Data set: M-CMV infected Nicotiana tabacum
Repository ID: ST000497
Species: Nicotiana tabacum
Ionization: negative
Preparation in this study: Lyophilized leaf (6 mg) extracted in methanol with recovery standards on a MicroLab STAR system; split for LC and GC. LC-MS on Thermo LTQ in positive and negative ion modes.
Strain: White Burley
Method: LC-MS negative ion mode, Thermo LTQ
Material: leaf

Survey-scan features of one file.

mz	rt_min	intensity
709.4	2.95	7.2e2
504.7	2.95	6.8e2
457.2	2.95	6.4e2
358.4	2.95	6.0e2
306.3	2.95	5.5e2
276.1	2.95	5.4e2
331.4	2.96	8.5e2
532.7	2.96	5.7e2
593.3	2.97	4.3e3
414.3	2.97	9.3e2
655.9	2.97	9.0e2
659.3	2.97	8.6e2
614.1	2.97	5.6e2
412.3	2.97	5.2e2
377.1	2.98	1.1e3
479.3	2.98	1.1e3
551.3	2.98	8.7e2
303.2	2.98	6.9e2
749.2	2.98	6.8e2
426.6	2.98	5.3e2
293.2	2.98	1.7e3
519.1	2.98	1.7e3
427.3	2.98	8.4e2
719.3	2.98	5.6e2
786.3	2.99	5.3e2
250.2	3.00	2.2e3
366.2	3.00	2.2e3
429.1	3.00	1.4e3
393.3	3.00	5.7e2
887.4	3.01	9.1e2
330.3	3.01	8.7e2
264.3	3.01	6.3e2
431.2	3.01	5.8e2
280.6	3.01	5.3e2
411.2	3.02	9.8e2
220.3	3.02	8.3e2
620.1	3.02	5.9e2
341.0	3.03	4.3e3
254.5	3.03	2.4e3
716.3	3.03	2.3e3
205.1	3.03	1.4e3
190.3	3.03	7.7e2
197.0	3.03	7.4e2
258.5	3.03	5.7e2
189.0	3.04	2.9e3
477.3	3.04	2.0e3
357.3	3.04	2.0e3
191.0	3.04	1.9e3
111.1	3.04	1.6e3
177.1	3.04	1.8e3
250.8	3.04	1.2e3
241.2	3.04	9.4e2
273.0	3.04	8.3e2
420.1	3.04	8.3e2
370.3	3.04	8.3e2
397.2	3.04	7.2e2
822.2	3.05	8.0e2
482.2	3.05	7.6e2
466.1	3.05	7.4e2
222.1	3.05	5.7e2
410.1	3.05	5.4e2
485.3	3.07	2.6e3
372.3	3.07	1.3e3
507.3	3.07	5.9e2
716.3	3.08	3.5e3
413.1	3.08	2.0e3
315.3	3.08	1.9e3
551.3	3.08	1.2e3
263.1	3.08	9.3e2
684.3	3.08	7.3e2
373.1	3.08	6.8e2
396.3	3.08	5.7e2
448.2	3.09	2.4e3
421.2	3.09	1.2e3
730.4	3.09	6.3e2
505.3	3.09	5.7e2
445.2	3.09	3.1e3
341.2	3.09	2.0e3
437.3	3.09	1.7e3
415.2	3.09	8.2e2
343.2	3.09	7.8e2
724.3	3.09	5.9e2
417.2	3.10	1.0e3
645.3	3.10	7.2e2
491.3	3.10	5.4e2
160.2	3.11	7.2e2
479.2	3.12	2.8e3
319.4	3.12	7.8e2
838.5	3.12	6.9e2
501.4	3.12	6.2e2
767.2	3.12	5.9e2
683.0	3.12	5.2e2
853.3	3.13	1.4e3
481.1	3.13	1.3e3
384.3	3.13	6.6e2
225.1	3.14	3.0e3
214.2	3.14	2.9e3
207.1	3.14	2.7e3
431.1	3.14	2.4e3
450.1	3.14	1.4e3
523.3	3.14	6.2e2
459.4	3.14	5.4e2
579.2	3.14	5.1e2
304.3	3.15	1.2e3
760.9	3.15	1.1e3
365.3	3.15	8.8e2
630.1	3.15	8.6e2
366.3	3.15	5.8e2
335.2	3.16	2.7e3
572.2	3.16	1.7e3
480.3	3.16	1.4e3
300.2	3.16	1.2e3
261.2	3.16	1.2e3
616.2	3.16	9.9e2
361.4	3.16	9.6e2
393.4	3.16	8.6e2
371.3	3.16	8.4e2
369.3	3.16	8.0e2
359.3	3.16	6.2e2
632.1	3.16	5.8e2
545.2	3.16	5.8e2
549.3	3.16	5.7e2
718.2	3.16	5.3e2
673.3	3.17	3.4e3
327.1	3.17	3.3e3
289.2	3.17	1.9e3
435.3	3.17	1.5e3
316.0	3.17	1.4e3
526.9	3.17	1.3e3
330.1	3.17	9.4e2
422.2	3.17	8.8e2
648.1	3.17	5.5e2
641.8	3.17	5.2e2
754.1	3.18	4.7e3
279.9	3.18	4.5e3
511.1	3.18	4.5e3
752.0	3.18	4.4e3
287.8	3.18	4.1e3
278.0	3.18	3.7e3
939.2	3.18	3.7e3
770.0	3.18	2.8e3
756.1	3.18	2.6e3
768.0	3.18	2.5e3
329.0	3.18	2.5e3
307.0	3.18	2.3e3
305.0	3.18	2.3e3
716.3	3.18	1.9e3
776.1	3.18	1.9e3
424.1	3.18	1.5e3
750.0	3.18	1.5e3
766.1	3.18	1.3e3
773.8	3.18	1.3e3
529.1	3.18	1.1e3
282.1	3.18	1.1e3
772.1	3.18	1.0e3
524.9	3.18	1.0e3
428.2	3.18	1.0e3
314.1	3.18	1.0e3
994.9	3.18	8.7e2
291.0	3.18	8.5e2
344.3	3.18	8.2e2
586.2	3.18	7.3e2
541.2	3.18	6.3e2
548.1	3.18	5.8e2
707.5	3.18	5.3e2
228.2	3.18	3.7e3
777.2	3.18	3.2e3
429.1	3.18	2.5e3
442.4	3.18	1.9e3
418.3	3.18	1.6e3
543.1	3.18	1.4e3
445.3	3.18	1.2e3
419.3	3.18	1.1e3
381.2	3.18	1.1e3
351.2	3.18	1.0e3
417.4	3.18	9.8e2
472.5	3.18	9.5e2
302.0	3.18	8.8e2
587.9	3.18	6.0e2
444.4	3.18	6.0e2
594.2	3.18	5.7e2
187.2	3.19	2.1e3
317.2	3.19	1.3e3
192.8	3.19	1.2e3
357.3	3.19	1.0e3
658.3	3.19	7.1e2
723.3	3.19	6.6e2
762.2	3.19	5.7e2
427.2	3.19	5.2e2
321.2	3.20	1.0e3
861.3	3.20	7.3e2
311.2	3.20	7.0e2
465.3	3.20	6.3e2
724.4	3.20	6.3e2
684.3	3.22	2.5e3
275.2	3.22	2.2e3
467.3	3.22	1.7e3
313.1	3.22	1.5e3
405.2	3.22	1.3e3
416.4	3.22	1.3e3
